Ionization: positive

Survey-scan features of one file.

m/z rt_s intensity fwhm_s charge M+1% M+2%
338.341 438 3.2e3 8 - - -
751.412 438 9.6e3 3 1 53 -
340.393 439 5.6e3 3 - - -
450.304 439 5.4e3 2 - - -
514.328 439 1.1e4 5 - - -
515.340 439 3.9e3 2 - - -
218.148 439 3.3e3 6 - - -
339.283 439 3.4e3 3 - - -
423.258 439 3.3e3 4 - - -
245.224 439 1.2e4 4 - - -
514.322 439 1.0e4 3 - - -
197.120 440 2.1e4 1 2 21 -
439.232 440 1.6e4 3 1 25 -
245.227 440 1.2e4 2 - - -
264.238 440 4.7e3 3 - - -
319.196 440 3.9e3 2 1 24 -
189.129 440 3.8e3 2 2 40 -
201.974 440 3.6e3 49 - - -
460.268 440 3.2e3 19 - - -
384.384 440 6.0e3 2 1 27 -
362.237 440 3.8e3 18 - - -
355.282 440 1.2e4 4 1 28 7
417.238 440 3.6e3 11 - - -
383.202 441 4.2e3 10 - - -
359.244 441 3.6e3 3 - - -
407.279 441 3.5e3 2 - - -
788.608 441 5.5e3 5 - - -
582.368 441 3.4e3 51 - - -
357.136 442 4.2e3 33 - - -
344.260 442 5.8e3 5 - - -
471.332 442 4.1e3 12 - - -
311.255 442 4.2e3 6 1 24 -
790.553 442 3.3e3 13 1 39 -
493.314 443 2.0e4 3 - - -
305.156 443 3.1e3 13 - - -
184.985 443 9.3e3 31 - - -
261.130 443 6.5e3 14 - - -
437.195 443 5.6e3 11 - - -
472.363 444 6.0e3 11 1 32 -
788.619 444 5.5e3 2 - - -
494.316 444 5.3e3 2 - - -
780.541 444 4.0e3 3 - - -
751.392 444 9.6e3 3 1 39 -
337.103 444 5.5e3 29 - - -
606.553 444 4.1e3 33 - - -
604.536 444 3.7e3 22 - - -
461.285 444 3.0e3 3 - - -
134.117 444 5.7e3 74 - - -
133.063 444 4.9e3 71 - - -
552.329 444 3.9e3 17 - - -
186.980 444 3.8e3 32 - - -
461.276 444 3.3e3 10 - - -
538.342 445 4.3e3 20 - - -
582.371 445 3.7e3 5 1 22 -
496.336 445 3.4e3 5 - - -
460.274 445 2.9e3 2 - - -
514.326 445 1.2e4 4 - - -
494.350 445 5.8e3 2 - - -
515.348 446 4.1e3 3 - - -
308.191 446 3.8e3 3 - - -
560.407 446 3.5e3 2 - - -
149.082 446 5.9e3 31 - - -
604.543 447 3.6e3 2 - - -
546.483 447 5.8e3 12 1 42 -
538.345 447 4.9e3 1 - - -
351.217 447 1.4e4 3 1 29 16
518.355 447 7.5e3 2 - - -
450.293 447 5.8e3 11 - - -
417.254 447 3.4e3 2 - - -
386.171 448 8.0e3 2 - - -
435.181 448 7.0e3 4 1 28 -
293.224 448 6.4e3 3 1 25 -
383.277 448 4.1e3 4 - - -
247.167 448 4.1e3 4 - - -
515.357 448 4.0e3 19 - - -
453.159 448 3.5e3 5 - - -
388.165 448 3.5e3 2 - - -
269.224 448 2.9e3 3 - - -
280.095 448 4.1e3 8 - - -
150.102 448 3.8e3 55 - - -
460.269 448 3.8e3 9 - - -
163.097 448 3.4e3 15 - - -
259.166 448 3.2e3 4 - - -
305.247 448 1.2e4 4 - - -
480.343 448 1.1e4 4 1 25 -
744.554 448 3.0e3 14 1 51 -
909.546 449 3.5e3 7 - - -
679.417 449 9.5e3 3 1 37 -
695.392 449 4.7e3 3 - - -
189.113 449 3.0e3 12 - - -
229.142 450 6.4e3 6 - - -
218.148 450 3.5e3 3 - - -
111.091 450 3.4e3 23 - - -
746.595 450 2.9e3 13 - - -
229.139 450 6.5e3 9 - - -
142.984 450 5.8e3 2 - - -
472.360 450 5.5e3 14 1 36 -
516.383 450 3.8e3 18 - - -
165.112 450 2.9e3 33 - - -
332.334 450 1.7e4 1 - - -
151.034 450 1.1e4 2 - - -
241.883 450 9.8e3 2 - - -
310.311 450 8.3e3 5 - - -
280.096 450 8.3e3 31 - - -
77.038 450 5.8e3 1 - - -
507.502 450 3.1e3 3 - - -
256.263 451 1.2e4 4 1 19 -
428.335 451 6.8e3 12 - - -
752.538 451 5.4e3 6 - - -
909.536 451 3.7e3 2 - - -
378.296 451 7.9e3 5 1 18 -
284.910 451 3.7e3 6 - - -
601.521 451 3.0e3 4 - - -
359.238 452 4.0e3 15 - - -
383.279 452 4.0e3 3 - - -
384.303 452 3.3e3 3 - - -
220.023 452 2.9e3 7 - - -
311.151 452 1.0e4 3 1 31 44
352.175 452 1.0e4 3 1 21 36
255.232 452 4.6e3 3 - - -
318.225 452 4.2e3 3 - - -
293.176 452 3.3e3 3 - - -
219.210 452 1.0e4 3 1 18 -
334.205 452 4.4e3 3 - - -
236.070 452 3.4e3 18 - - -
742.775 453 1.3e4 1 - - -
796.543 453 1.0e4 2 1 42 -
753.359 453 1.1e4 2 1 40 -
325.138 453 1.0e4 3 - - -
378.183 453 9.5e3 3 2 44 -
360.210 453 8.9e3 2 - - -
529.255 453 7.8e3 3 1 32 -
755.492 453 4.5e3 3 - - -
754.357 453 4.5e3 3 - - -
510.449 453 3.5e3 4 - - -
490.218 453 3.1e3 3 - - -
159.077 454 2.0e4 3 - - -
804.399 454 1.3e4 3 1 42 13
703.448 454 5.6e3 3 - - -
585.313 454 4.1e3 3 - - -
376.182 454 3.0e3 3 2 49 -
107.050 454 2.8e3 2 - - -
484.471 454 4.4e3 3 - - -
411.180 454 8.9e3 5 - - -
358.163 454 4.2e3 4 - - -
777.380 454 3.6e3 3 - - -
739.394 455 6.8e3 2 - - -
223.170 455 6.8e3 3 - - -
633.517 455 6.4e3 4 1 39 -
757.375 455 6.4e3 3 1 37 -
787.406 455 4.5e3 3 1 48 -
588.441 455 3.8e3 4 - - -
117.071 455 3.1e3 4 - - -
428.166 455 3.0e3 5 - - -
669.416 455 1.9e4 5 1 40 9
627.534 455 1.7e4 35 1 40 -
306.571 455 1.6e4 2 - - -
207.137 455 1.5e4 3 1 12 -
603.533 455 1.4e4 40 1 35 -
605.548 455 1.3e4 38 1 42 -
203.179 455 7.7e3 3 - - -
128.061 455 7.1e3 3 - - -
115.053 455 6.9e3 3 - - -
135.116 455 6.5e3 3 - - -
592.469 455 5.8e3 22 1 31 -
177.163 455 5.7e3 3 - - -
171.116 455 5.5e3 3 - - -
629.545 455 5.4e3 37 1 36 -
209.153 455 5.4e3 3 - - -
755.366 455 5.3e3 4 1 38 -
191.178 455 5.0e3 3 - - -
91.054 455 4.8e3 3 - - -
193.121 455 4.2e3 3 - - -
175.148 455 4.2e3 3 - - -
812.609 455 4.2e3 6 - - -
346.274 455 4.1e3 3 - - -
129.069 455 3.9e3 3 - - -
727.565 455 3.9e3 3 - - -
119.084 455 3.7e3 3 - - -
151.147 455 3.6e3 3 - - -
726.543 455 3.6e3 3 - - -
601.521 455 3.5e3 5 - - -
653.437 455 3.2e3 3 1 48 -
443.118 455 3.1e3 4 - - -
173.131 455 2.9e3 3 - - -
243.210 455 2.9e3 3 - - -
828.548 455 1.5e4 3 - - -
687.387 455 1.5e4 3 1 45 45
802.534 455 1.2e4 3 - - -
703.571 455 1.0e4 27 1 48 -
752.537 455 9.8e3 3 1 36 -
245.224 455 7.7e3 3 - - -
365.159 455 7.1e3 4 - - -
131.085 455 6.2e3 3 - - -
807.572 455 5.9e3 8 - - -
768.575 455 5.6e3 3 - - -
249.185 455 5.1e3 3 - - -
705.589 455 5.1e3 11 - - -
909.545 455 4.9e3 8 - - -
121.101 455 4.8e3 4 - - -
744.561 455 4.6e3 4 - - -
189.125 455 4.4e3 3 - - -
105.069 455 4.4e3 3 - - -
149.093 455 4.3e3 1 - - -
575.500 455 4.2e3 26 - - -
485.185 455 4.1e3 4 - - -
147.116 455 4.1e3 3 - - -
161.095 455 4.0e3 4 - - -
167.104 455 3.9e3 3 - - -
137.132 455 3.5e3 3 - - -
163.148 455 3.4e3 2 - - -
145.100 455 3.4e3 3 - - -
614.455 455 3.1e3 2 - - -
625.517 455 3.0e3 26 - - -
566.453 455 3.0e3 31 - - -
675.432 456 9.2e3 3 1 50 -
813.679 456 8.5e3 8 1 52 25
417.200 456 8.1e3 3 1 20 -
577.517 456 7.2e3 26 1 46 -
850.552 456 5.5e3 3 1 40 -
790.553 456 4.1e3 22 - - -
766.567 456 3.8e3 3 - - -
601.516 456 3.6e3 41 - - -
726.554 456 3.5e3 4 - - -
836.668 456 3.4e3 4 1 61 -
757.543 456 2.8e3 3 - - -
443.251 456 4.5e3 42 - - -
502.327 456 4.6e3 5 - - -
429.156 456 3.4e3 6 - - -
229.142 457 5.6e3 3 - - -
283.282 457 6.2e3 2 - - -
740.481 457 4.9e3 5 - - -
425.286 457 1.9e4 3 1 23 -
284.913 457 3.8e3 2 - - -
313.271 457 1.1e4 3 1 21 -
337.106 457 4.5e3 5 - - -
428.333 458 5.9e3 6 1 26 -
762.588 458 5.4e3 3 - - -
111.091 458 3.7e3 11 - - -
189.113 458 3.5e3 2 - - -
220.026 458 3.3e3 10 - - -
149.082 458 6.0e3 4 - - -
445.335 458 3.9e3 22 - - -
460.269 458 3.7e3 4 - - -
354.280 459 5.0e3 3 - - -
109.075 459 3.7e3 37 - - -
163.097 459 3.4e3 3 - - -
384.311 459 3.3e3 3 - - -
369.209 459 1.6e4 2 1 22 -
385.181 459 5.4e3 2 - - -
247.167 459 5.2e3 5 - - -
359.245 459 4.7e3 2 - - -
174.127 459 4.3e3 3 - - -
353.236 459 3.4e3 2 - - -
751.402 459 3.0e3 2 - - -
705.585 460 3.8e3 16 - - -
909.539 460 5.2e3 14 - - -
714.452 460 2.8e3 10 - - -
335.165 461 2.1e4 4 1 20 -
546.485 461 9.7e3 7 1 40 -
443.217 461 7.8e3 1 - - -
511.202 461 4.8e3 3 1 31 -
414.271 461 4.4e3 26 - - -
303.218 461 4.3e3 3 - - -
689.399 461 3.9e3 3 - - -
575.506 461 3.6e3 5 - - -
321.226 461 2.9e3 3 - - -
725.552 461 1.9e4 3 - - -
835.661 461 1.7e4 3 1 47 24
437.193 461 9.6e3 22 1 26 -
376.317 461 9.4e3 2 1 28 -
175.147 461 8.7e3 3 - - -
360.223 461 7.9e3 4 - - -
161.132 461 7.4e3 3 - - -
189.164 461 7.1e3 3 - - -
614.452 461 6.2e3 3 1 37 -
149.132 461 6.1e3 1 - - -
147.116 461 5.9e3 3 - - -
179.144 461 5.7e3 4 - - -
163.149 461 5.3e3 3 - - -
723.493 461 4.6e3 4 - - -
221.224 461 4.3e3 3 - - -
724.510 461 3.7e3 4 - - -
165.126 461 3.7e3 2 - - -
704.568 461 3.6e3 4 - - -
728.558 461 3.5e3 4 - - -
441.299 461 3.5e3 3 - - -
393.199 461 2.0e4 3 1 18 -
778.534 461 1.8e4 3 1 32 -
850.553 461 1.8e4 3 1 39 28
707.375 461 1.0e4 3 - - -
876.569 461 1.0e4 3 1 44 39
727.566 461 9.6e3 3 1 40 -
639.389 461 9.4e3 3 1 43 53
854.562 461 9.1e3 4 1 45 15
834.598 461 8.5e3 3 - - -
798.541 461 8.2e3 4 - - -
807.583 461 6.4e3 3 - - -
757.546 461 6.2e3 5 - - -
207.173 461 6.1e3 3 - - -
341.160 461 5.9e3 4 - - -
776.523 461 5.9e3 3 - - -
133.100 461 5.8e3 2 - - -
193.158 461 5.8e3 3 - - -
782.851 461 5.7e3 3 - - -
794.596 461 4.9e3 4 - - -
723.501 461 4.7e3 5 - - -
709.370 461 4.3e3 3 1 34 -
105.069 461 4.1e3 3 - - -
334.164 461 3.9e3 4 - - -
119.085 461 3.8e3 3 - - -
158.153 461 3.7e3 36 - - -
695.422 461 3.7e3 3 - - -
775.364 461 3.4e3 3 - - -
91.054 461 3.4e3 2 - - -
588.435 461 3.1e3 4 1 41 -
740.548 461 3.0e3 4 - - -
804.545 462 1.9e4 3 1 24 -
461.190 462 1.2e4 3 1 20 -
768.580 462 1.0e4 4 1 33 -
726.506 462 9.5e3 4 - - -
766.566 462 9.4e3 3 1 32 -
832.579 462 9.3e3 7 - - -
344.242 462 8.2e3 4 1 36 -
469.230 462 8.0e3 4 - - -
824.554 462 6.0e3 3 1 33 -
179.141 462 5.0e3 3 - - -
182.961 462 4.6e3 98 - - -
867.547 462 3.4e3 5 1 53 -
473.139 462 3.1e3 4 - - -
622.439 462 3.0e3 10 - - -
282.277 462 8.8e3 3 - - -
265.250 463 9.8e3 2 1 16 -
744.557 463 4.3e3 3 - - -
133.063 463 4.0e3 20 - - -
340.296 463 3.5e3 3 - - -
447.247 463 9.6e3 14 1 18 -
450.291 463 8.1e3 13 1 18 -
357.297 463 8.0e3 3 - - -
218.151 463 4.6e3 2 - - -
429.302 463 2.9e3 2 - - -
494.316 463 9.5e3 28 - - -
407.257 463 7.1e3 14 1 22 -
583.331 464 3.0e3 3 - - -
353.266 464 8.1e3 3 - - -
415.234 464 6.1e3 3 - - -
471.329 464 4.3e3 20 - - -
762.588 464 5.3e3 5 - - -
709.492 464 5.2e3 77 - - -
485.361 464 4.6e3 3 1 30 -
744.570 464 4.6e3 6 - - -
623.315 465 7.0e3 21 1 30 -
399.250 465 3.2e3 11 - - -
111.091 465 4.1e3 4 - - -
578.422 465 2.9e3 2 - - -
734.566 466 4.1e3 31 - - -
583.321 466 3.0e3 2 - - -
247.167 466 4.1e3 3 - - -
384.309 466 4.0e3 6 - - -
575.502 466 3.0e3 21 - - -
445.331 467 4.1e3 8 - - -
560.410 467 4.0e3 22 1 54 -
133.066 467 3.7e3 3 - - -
384.304 467 3.6e3 6 - - -
510.355 467 1.7e4 3 1 22 -
516.388 467 5.2e3 5 - - -
162.102 467 3.5e3 43 - - -
210.128 467 7.5e3 3 - - -
220.026 467 3.5e3 4 - - -
606.549 467 3.5e3 4 - - -
104.107 468 5.0e3 8 - - -
552.400 468 1.4e4 4 1 27 -
752.534 468 1.2e4 3 - - -
665.464 468 8.6e3 80 - - -
284.910 468 4.2e3 17 - - -
574.384 468 6.1e3 4 1 33 -
552.406 468 1.3e4 3 1 28 -
375.227 469 1.9e4 3 1 23 -
387.181 469 6.2e3 3 1 26 45
515.359 469 3.6e3 3 - - -
247.241 469 1.3e4 3 1 17 -
744.561 469 5.0e3 11 1 37 -
400.304 469 4.6e3 52 - - -
814.687 469 3.5e3 37 - - -
441.250 469 9.8e3 3 1 25 -
236.070 469 5.4e3 6 - - -
753.541 469 4.7e3 3 - - -
111.022 469 4.1e3 2 - - -
220.023 469 3.9e3 5 - - -
540.447 469 3.6e3 4 1 36 -
230.141 469 3.1e3 3 - - -
536.371 470 2.0e4 3 - - -
471.332 470 4.7e3 5 - - -
559.371 470 4.0e3 4 - - -
558.353 470 8.9e3 4 - - -
450.290 470 8.7e3 16 - - -
359.235 470 5.5e3 3 - - -
754.528 470 3.5e3 2 - - -
271.154 470 2.9e3 7 - - -
813.682 470 6.3e3 37 - - -
